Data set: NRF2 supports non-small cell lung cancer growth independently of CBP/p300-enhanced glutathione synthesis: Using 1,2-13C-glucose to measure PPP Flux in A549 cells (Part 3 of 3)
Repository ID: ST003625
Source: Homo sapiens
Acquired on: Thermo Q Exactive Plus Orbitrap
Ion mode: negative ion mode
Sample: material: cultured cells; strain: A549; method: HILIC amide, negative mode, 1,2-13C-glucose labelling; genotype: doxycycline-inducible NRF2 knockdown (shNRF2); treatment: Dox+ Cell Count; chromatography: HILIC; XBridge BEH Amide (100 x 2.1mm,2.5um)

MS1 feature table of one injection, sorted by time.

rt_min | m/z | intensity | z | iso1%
2.49 | 259.936 | 6.3e5 | - | -
2.49 | 471.943 | 5.2e5 | - | -
2.49 | 357.835 | 4.8e5 | - | -
2.50 | 197.957 | 2.0e6 | - | -
2.50 | 332.916 | 1.1e6 | - | -
2.50 | 259.921 | 4.4e5 | - | -
2.50 | 245.043 | 3.4e5 | - | -
2.50 | 275.935 | 3.3e5 | - | -
2.50 | 312.908 | 1.4e6 | - | -
2.50 | 199.953 | 8.1e5 | - | -
2.51 | 136.891 | 5.0e6 | - | -
2.51 | 216.964 | 3.2e5 | - | -
2.51 | 258.921 | 2.3e6 | - | -
2.51 | 257.925 | 6.8e5 | - | -
2.51 | 311.912 | 3.9e5 | - | -
2.52 | 90.018 | 1.5e6 | - | -
2.52 | 260.918 | 3.2e5 | - | -
2.53 | 257.939 | 1.9e6 | - | -
2.53 | 145.048 | 4.9e5 | - | -
2.54 | 61.017 | 2.2e6 | - | -
2.54 | 197.807 | 5.3e5 | - | -
2.54 | 170.083 | 3.6e5 | - | -
2.54 | 114.030 | 1.3e6 | - | -
2.55 | 60.016 | 5.0e6 | - | -
2.55 | 132.899 | 8.8e5 | - | -
2.55 | 125.899 | 6.5e5 | - | -
2.55 | 135.894 | 1.8e6 | - | -
2.55 | 208.074 | 9.1e5 | - | -
2.55 | 210.071 | 3.3e5 | - | -
2.56 | 336.899 | 3.0e5 | - | -
2.58 | 123.901 | 1.3e6 | - | -
2.58 | 134.046 | 1.1e6 | - | -
2.58 | 125.899 | 4.6e5 | - | -
2.58 | 173.045 | 4.5e5 | - | -
2.58 | 248.846 | 3.6e5 | - | -
2.58 | 158.033 | 3.3e5 | - | -
2.58 | 97.003 | 1.7e6 | - | -
2.58 | 158.039 | 1.1e6 | - | -
2.59 | 195.810 | 4.3e5 | - | -
2.60 | 96.968 | 9.2e5 | - | -
2.60 | 114.030 | 2.8e6 | - | -
2.60 | 193.013 | 1.3e6 | - | -
2.60 | 195.010 | 4.8e5 | - | -
2.60 | 158.033 | 3.6e5 | - | -
2.60 | 227.021 | 3.2e5 | - | -
2.60 | 199.804 | 3.1e5 | - | -
2.61 | 136.891 | 5.1e6 | - | -
2.61 | 135.894 | 1.9e6 | - | -
2.61 | 207.013 | 1.5e6 | 1 | 6
2.61 | 123.901 | 1.3e6 | - | -
2.61 | 224.028 | 2.4e6 | - | -
2.61 | 226.023 | 4.6e5 | - | -
2.61 | 134.896 | 4.4e5 | - | -
2.61 | 159.023 | 3.6e5 | - | -
2.62 | 163.006 | 9.4e5 | - | -
2.62 | 125.899 | 4.7e5 | 1 | 17
2.62 | 328.998 | 4.6e5 | - | -
2.62 | 303.002 | 4.1e5 | - | -
2.62 | 206.017 | 3.8e5 | - | -
2.63 | 147.046 | 5.4e5 | - | -
2.64 | 157.027 | 1.0e6 | - | -
2.64 | 251.094 | 6.0e5 | - | -
2.64 | 181.071 | 4.7e5 | - | -
2.64 | 226.028 | 3.1e5 | - | -
2.64 | 60.016 | 3.8e6 | - | -
2.65 | 125.899 | 5.5e5 | - | -
2.65 | 249.100 | 3.3e5 | - | -
2.67 | 152.029 | 7.4e5 | - | -
2.68 | 61.017 | 1.6e6 | - | -
2.70 | 248.845 | 3.3e5 | - | -
2.70 | 135.894 | 1.7e6 | - | -
2.70 | 202.108 | 3.0e5 | - | -
2.71 | 61.017 | 1.6e6 | - | -
2.71 | 231.055 | 3.1e5 | - | -
2.71 | 123.901 | 1.3e6 | - | -
2.71 | 125.899 | 4.1e5 | - | -
2.72 | 298.070 | 4.1e5 | 1 | 22
2.73 | 61.017 | 1.5e6 | - | -
2.75 | 135.894 | 1.7e6 | - | -
2.75 | 123.901 | 1.2e6 | - | -
2.76 | 261.055 | 8.0e5 | - | -
2.77 | 201.053 | 4.7e5 | - | -
2.79 | 132.899 | 9.1e5 | - | -
2.79 | 248.846 | 3.2e5 | - | -
2.81 | 135.894 | 1.8e6 | - | -
2.82 | 136.891 | 5.1e6 | - | -
2.82 | 139.983 | 1.2e6 | - | -
2.83 | 123.901 | 1.0e6 | - | -
2.83 | 329.208 | 4.5e5 | 1 | 18
2.84 | 60.016 | 3.4e6 | 1 | 2
2.84 | 135.894 | 1.8e6 | - | -
2.84 | 61.017 | 1.4e6 | - | -
2.85 | 158.081 | 4.3e5 | - | -
2.86 | 230.139 | 3.8e5 | - | -
2.88 | 96.968 | 4.2e6 | - | -
2.88 | 78.958 | 1.4e6 | - | -
2.88 | 110.898 | 9.9e5 | - | -
2.88 | 99.925 | 8.5e5 | - | -
2.88 | 174.946 | 6.9e5 | - | -
2.89 | 134.896 | 4.9e5 | - | -
2.89 | 125.899 | 3.2e5 | - | -
2.91 | 96.921 | 2.3e6 | - | -
2.92 | 135.894 | 1.7e6 | - | -
2.92 | 70.945 | 9.8e5 | - | -
2.92 | 399.261 | 1.0e6 | 1 | 21
2.92 | 99.925 | 9.5e5 | - | -
2.93 | 60.016 | 2.9e6 | - | -
2.95 | 258.055 | 2.4e6 | 1 | 15
2.95 | 99.925 | 9.8e5 | - | -
2.95 | 294.032 | 3.1e5 | - | -
2.96 | 96.968 | 4.0e6 | - | -
2.96 | 134.046 | 1.5e6 | - | -
2.96 | 224.067 | 6.6e5 | - | -
2.97 | 78.958 | 1.6e6 | - | -
2.97 | 132.945 | 1.2e6 | - | -
2.97 | 134.942 | 3.3e5 | - | -
2.97 | 135.894 | 1.7e6 | - | -
2.97 | 132.899 | 8.5e5 | - | -
2.99 | 99.925 | 1.1e6 | - | -
2.99 | 96.921 | 2.8e6 | - | -
3.00 | 132.899 | 8.5e5 | - | -
3.00 | 177.022 | 3.8e5 | - | -
3.01 | 134.896 | 4.9e5 | - | -
3.06 | 230.139 | 3.4e5 | 1 | 17
3.06 | 99.925 | 1.2e6 | - | -
3.07 | 181.050 | 8.6e5 | 1 | 11
3.07 | 108.901 | 1.3e6 | - | -
3.08 | 130.041 | 2.9e5 | - | -
3.10 | 174.045 | 1.6e6 | 1 | 6
3.11 | 273.128 | 4.6e6 | 1 | 13
3.11 | 70.945 | 1.3e6 | - | -
3.11 | 187.060 | 1.2e6 | 1 | 10
3.11 | 132.899 | 7.9e5 | - | -
3.11 | 60.016 | 1.5e6 | - | -
3.11 | 99.925 | 1.3e6 | - | -
3.11 | 261.055 | 1.0e6 | 1 | 16
3.11 | 387.250 | 6.0e5 | 1 | 19
3.11 | 129.038 | 3.6e5 | - | -
3.11 | 159.946 | 3.4e5 | - | -
3.11 | 96.921 | 4.1e6 | - | -
3.12 | 526.350 | 1.2e6 | 1 | 27
3.12 | 163.985 | 3.2e5 | - | -
3.12 | 134.073 | 9.4e5 | 1 | 9
3.12 | 280.132 | 8.6e5 | 1 | 13
3.12 | 316.109 | 7.7e5 | 1 | 19
3.12 | 162.838 | 5.0e5 | - | -
3.13 | 258.055 | 3.7e6 | 1 | 16
3.13 | 224.067 | 1.2e6 | 1 | 14
3.13 | 99.925 | 1.2e6 | - | -
3.13 | 178.063 | 8.2e5 | 1 | 8
3.13 | 112.998 | 8.0e5 | 1 | 8
3.13 | 101.060 | 6.5e5 | - | -
3.13 | 294.032 | 5.0e5 | 1 | 18
3.13 | 130.041 | 3.7e5 | - | -
3.13 | 134.897 | 3.3e5 | - | -
3.14 | 72.942 | 1.1e6 | - | -
3.14 | 124.990 | 8.6e5 | - | -
3.14 | 128.891 | 3.5e5 | - | -
3.15 | 128.034 | 4.4e6 | - | -
3.15 | 60.016 | 1.4e6 | - | -
3.15 | 158.081 | 5.6e5 | - | -
3.15 | 130.041 | 4.4e5 | - | -
3.15 | 160.841 | 5.2e5 | - | -
3.15 | 146.045 | 3.0e5 | - | -
3.16 | 117.018 | 1.1e6 | - | -
3.16 | 130.888 | 3.8e5 | - | -
3.17 | 124.990 | 2.4e6 | - | -
3.17 | 116.034 | 3.8e5 | - | -
3.18 | 162.022 | 6.1e5 | - | -
3.18 | 131.034 | 5.6e5 | - | -
3.18 | 124.990 | 2.3e6 | - | -
3.18 | 208.060 | 1.3e6 | 1 | 15
3.18 | 286.141 | 8.2e5 | 1 | 20
3.18 | 241.119 | 7.5e5 | - | -
3.18 | 100.039 | 7.3e5 | - | -
3.18 | 145.061 | 5.2e5 | - | -
3.18 | 218.103 | 4.6e5 | - | -
3.18 | 83.013 | 4.5e5 | - | -
3.18 | 91.030 | 4.1e5 | - | -
3.18 | 79.956 | 4.1e5 | - | -
3.18 | 163.024 | 3.9e5 | - | -
3.18 | 233.060 | 3.4e5 | - | -
3.18 | 147.065 | 3.1e5 | - | -
3.18 | 197.029 | 5.1e6 | - | -
3.18 | 145.013 | 3.9e6 | 1 | 7
3.18 | 148.006 | 2.4e6 | - | -
3.18 | 159.029 | 2.4e6 | 1 | 8
3.18 | 178.017 | 2.3e6 | 1 | 5
3.18 | 115.003 | 2.0e6 | - | -
3.18 | 259.112 | 1.4e6 | 1 | 13
3.18 | 162.067 | 1.3e6 | - | -
3.18 | 144.029 | 1.1e6 | - | -
3.18 | 203.056 | 9.2e5 | - | -
3.18 | 175.024 | 8.6e5 | - | -
3.18 | 75.007 | 8.3e5 | - | -
3.18 | 190.017 | 7.7e5 | 1 | 21
3.18 | 115.039 | 7.5e5 | - | -
3.18 | 177.022 | 6.9e5 | - | -
3.18 | 173.045 | 6.6e5 | - | -
3.18 | 117.009 | 4.8e5 | - | -
3.18 | 200.039 | 4.7e5 | - | -
3.18 | 129.018 | 4.6e5 | - | -
3.18 | 316.134 | 4.6e5 | - | -
3.18 | 70.029 | 3.8e5 | - | -
3.18 | 183.004 | 3.5e5 | - | -
3.18 | 267.010 | 3.4e5 | - | -
3.18 | 88.003 | 3.1e5 | - | -
3.18 | 256.040 | 3.0e5 | - | -
3.19 | 96.968 | 5.1e6 | - | -
3.19 | 160.061 | 2.5e6 | 1 | 9
3.19 | 227.067 | 1.8e6 | 1 | 15
3.19 | 330.919 | 1.7e6 | 1 | 26
3.19 | 299.007 | 1.7e6 | 1 | 25
3.19 | 198.032 | 1.4e6 | - | -
3.19 | 150.886 | 1.2e6 | - | -
3.19 | 174.946 | 1.0e6 | - | -
3.19 | 526.166 | 1.0e6 | 1 | 29
3.19 | 246.135 | 9.8e5 | - | -
3.19 | 131.009 | 7.9e5 | - | -
3.19 | 215.032 | 7.8e5 | - | -
3.19 | 116.006 | 6.3e5 | - | -
3.19 | 329.923 | 5.9e5 | - | -
3.19 | 222.044 | 5.6e5 | - | -
3.19 | 108.901 | 5.2e5 | - | -
3.19 | 249.099 | 5.2e5 | - | -
3.19 | 192.024 | 5.2e5 | - | -
3.19 | 217.071 | 5.0e5 | - | -
3.19 | 208.065 | 5.0e5 | - | -
3.19 | 112.039 | 4.8e5 | - | -
3.19 | 298.011 | 4.8e5 | 1 | 33
3.19 | 209.961 | 4.4e5 | - | -
3.19 | 80.964 | 4.2e5 | - | -
3.19 | 157.050 | 3.8e5 | - | -
3.19 | 223.039 | 3.8e5 | - | -
3.19 | 183.077 | 3.5e5 | - | -
3.19 | 130.050 | 3.4e5 | - | -
3.19 | 221.029 | 3.4e5 | - | -
3.19 | 143.045 | 3.1e5 | - | -
3.19 | 135.894 | 2.6e6 | - | -
3.19 | 78.958 | 1.6e6 | - | -
3.19 | 312.908 | 1.4e6 | - | -
3.19 | 172.957 | 1.4e6 | - | -
3.19 | 103.039 | 1.3e6 | - | -
3.19 | 89.023 | 1.2e6 | - | -
3.19 | 152.883 | 1.1e6 | - | -
3.19 | 250.981 | 1.1e6 | - | -
3.19 | 132.899 | 1.0e6 | - | -
3.19 | 276.978 | 9.7e5 | 1 | 26
3.19 | 136.060 | 7.1e5 | - | -
3.19 | 314.905 | 6.9e5 | - | -
3.19 | 132.945 | 6.0e5 | - | -
3.19 | 300.968 | 5.0e5 | - | -
3.19 | 98.024 | 4.9e5 | - | -
3.19 | 154.946 | 4.7e5 | - | -
3.19 | 154.880 | 4.6e5 | - | -
3.19 | 311.912 | 4.5e5 | - | -
3.19 | 144.066 | 4.3e5 | - | -
3.19 | 229.155 | 4.1e5 | - | -
3.19 | 275.982 | 3.5e5 | - | -
3.19 | 101.023 | 3.4e5 | - | -
3.19 | 170.832 | 3.3e5 | - | -
3.19 | 168.835 | 3.3e5 | - | -
3.20 | 189.033 | 4.8e6 | 1 | 9
3.20 | 286.912 | 2.1e6 | - | -
3.20 | 268.801 | 1.6e6 | - | -
3.20 | 232.924 | 1.5e6 | - | -
3.20 | 303.013 | 1.5e6 | - | -
3.20 | 209.934 | 1.5e6 | - | -
3.20 | 155.045 | 1.2e6 | - | -
3.20 | 270.798 | 1.0e6 | - | -
3.20 | 288.909 | 9.4e5 | - | -
3.20 | 346.872 | 9.3e5 | - | -
3.20 | 114.935 | 9.1e5 | - | -
3.20 | 371.105 | 9.1e5 | - | -
3.20 | 211.931 | 8.2e5 | - | -
3.20 | 171.831 | 7.4e5 | - | -
3.20 | 266.804 | 7.4e5 | - | -
3.20 | 348.869 | 6.0e5 | - | -
3.20 | 252.979 | 5.9e5 | - | -
3.20 | 300.068 | 5.6e5 | - | -
3.20 | 398.105 | 5.6e5 | - | -
3.20 | 315.192 | 5.4e5 | - | -
3.20 | 336.899 | 5.2e5 | - | -
3.20 | 212.928 | 5.2e5 | - | -
3.20 | 373.235 | 4.9e5 | - | -
3.20 | 272.795 | 4.3e5 | - | -
3.20 | 341.054 | 4.3e5 | - | -
3.20 | 342.078 | 3.8e5 | - | -
3.20 | 373.102 | 3.4e5 | - | -
3.20 | 277.033 | 3.3e5 | - | -
3.20 | 164.839 | 3.3e5 | - | -
3.20 | 332.059 | 3.3e5 | - | -
3.20 | 268.902 | 3.2e5 | - | -
3.20 | 123.901 | 3.2e6 | - | -
3.20 | 61.987 | 1.6e6 | - | -
3.20 | 169.833 | 1.4e6 | - | -
3.20 | 167.836 | 1.2e6 | - | -
3.20 | 125.899 | 1.1e6 | - | -
3.20 | 82.953 | 1.1e6 | - | -
3.20 | 275.036 | 1.0e6 | - | -
3.20 | 220.971 | 7.9e5 | - | -
3.20 | 135.970 | 6.8e5 | - | -
3.20 | 305.010 | 6.6e5 | - | -
3.20 | 116.933 | 6.3e5 | - | -
3.20 | 173.003 | 6.2e5 | - | -
3.20 | 294.032 | 5.9e5 | - | -
3.20 | 301.052 | 5.5e5 | - | -
3.20 | 129.055 | 4.8e5 | - | -
3.20 | 260.150 | 4.7e5 | - | -
3.20 | 185.045 | 4.7e5 | - | -
3.20 | 217.108 | 4.6e5 | - | -
3.20 | 112.014 | 4.4e5 | - | -
3.20 | 225.010 | 4.2e5 | - | -
3.20 | 286.051 | 4.2e5 | - | -
3.20 | 297.032 | 4.1e5 | - | -
3.20 | 321.024 | 3.9e5 | - | -
3.20 | 222.968 | 3.7e5 | - | -
3.20 | 174.963 | 3.5e5 | - | -
3.20 | 95.951 | 3.5e5 | - | -
3.20 | 122.975 | 2.9e5 | - | -
3.21 | 116.971 | 3.6e6 | - | -
3.21 | 118.968 | 1.4e6 | - | -
3.21 | 401.078 | 7.8e5 | - | -
3.21 | 179.055 | 6.4e5 | - | -
3.21 | 170.023 | 6.4e5 | - | -
3.21 | 84.950 | 4.1e5 | - | -
3.21 | 326.760 | 3.7e5 | - | -
3.21 | 160.935 | 3.7e5 | - | -
3.21 | 265.075 | 3.2e5 | - | -
3.21 | 171.138 | 3.1e5 | - | -
3.21 | 185.154 | 3.1e5 | - | -
3.21 | 311.296 | 3.1e5 | - | -
3.21 | 194.905 | 3.3e6 | - | -
3.21 | 255.233 | 2.6e6 | 1 | 17
3.21 | 223.020 | 6.9e5 | - | -
3.21 | 130.956 | 4.7e5 | - | -
3.21 | 199.170 | 4.4e5 | - | -
3.21 | 269.249 | 4.3e5 | - | -
3.21 | 227.201 | 3.8e5 | - | -
3.21 | 156.990 | 3.7e5 | - | -
3.21 | 241.217 | 3.7e5 | - | -
3.21 | 239.077 | 3.5e5 | - | -
3.21 | 157.086 | 3.3e5 | - | -
3.21 | 281.249 | 3.0e5 | - | -
3.21 | 160.911 | 2.9e5 | - | -
3.22 | 116.927 | 4.5e6 | - | -
3.22 | 155.001 | 1.7e6 | - | -
3.22 | 283.264 | 1.4e6 | 1 | 23
3.22 | 144.102 | 1.2e6 | 1 | 8
3.22 | 103.002 | 9.6e5 | - | -
3.22 | 119.016 | 5.9e5 | - | -
3.22 | 73.028 | 5.4e5 | - | -
3.22 | 117.928 | 5.4e5 | - | -
3.22 | 124.001 | 5.0e5 | - | -
3.22 | 157.123 | 3.3e5 | - | -
3.22 | 213.186 | 3.2e5 | - | -
3.22 | 61.017 | 4.6e6 | 1 | 3
3.23 | 212.979 | 2.2e6 | 1 | 6
3.23 | 114.935 | 3.4e6 | - | -
3.23 | 280.011 | 6.0e5 | 1 | 32
3.23 | 297.280 | 3.4e5 | - | -
3.24 | 61.987 | 3.0e6 | - | -
3.24 | 146.965 | 1.8e6 | - | -
3.24 | 119.946 | 1.4e6 | - | -
3.24 | 121.943 | 4.6e5 | - | -
3.24 | 119.034 | 3.5e5 | - | -
3.24 | 252.992 | 3.1e5 | 1 | 27
3.24 | 65.013 | 1.8e6 | - | -
3.24 | 116.933 | 1.5e6 | - | -
3.24 | 102.956 | 1.1e6 | - | -
3.25 | 134.894 | 4.4e6 | - | -
3.25 | 112.985 | 3.5e6 | - | -
3.25 | 92.927 | 2.9e6 | - | -
3.25 | 94.924 | 1.9e6 | - | -
3.25 | 170.832 | 4.1e5 | - | -
3.25 | 104.953 | 3.5e5 | - | -
3.26 | 61.017 | 2.8e6 | - | -
3.26 | 146.982 | 1.3e6 | - | -
3.28 | 92.033 | 7.7e5 | - | -
3.28 | 187.097 | 6.2e5 | - | -
3.28 | 100.932 | 5.0e5 | - | -
3.29 | 148.989 | 1.2e6 | - | -
3.29 | 65.013 | 1.8e6 | - | -
3.29 | 88.996 | 6.8e5 | - | -
3.29 | 337.906 | 6.1e5 | - | -
3.30 | 146.982 | 1.9e6 | 1 | 7
3.30 | 166.050 | 6.6e5 | 1 | 10
3.31 | 150.986 | 3.8e5 | - | -
3.31 | 60.016 | 3.7e6 | - | -
3.32 | 114.935 | 2.8e6 | - | -
3.32 | 176.008 | 2.1e6 | - | -
3.32 | 140.985 | 6.0e5 | - | -
3.33 | 242.096 | 4.5e5 | - | -
3.34 | 244.103 | 3.7e5 | - | -
3.34 | 152.064 | 3.7e5 | - | -
3.34 | 174.001 | 3.6e6 | 1 | 6
3.34 | 116.933 | 1.2e6 | - | -
3.34 | 307.047 | 8.4e5 | 1 | 32
3.34 | 309.054 | 5.2e5 | - | -
3.35 | 87.044 | 3.2e5 | - | -
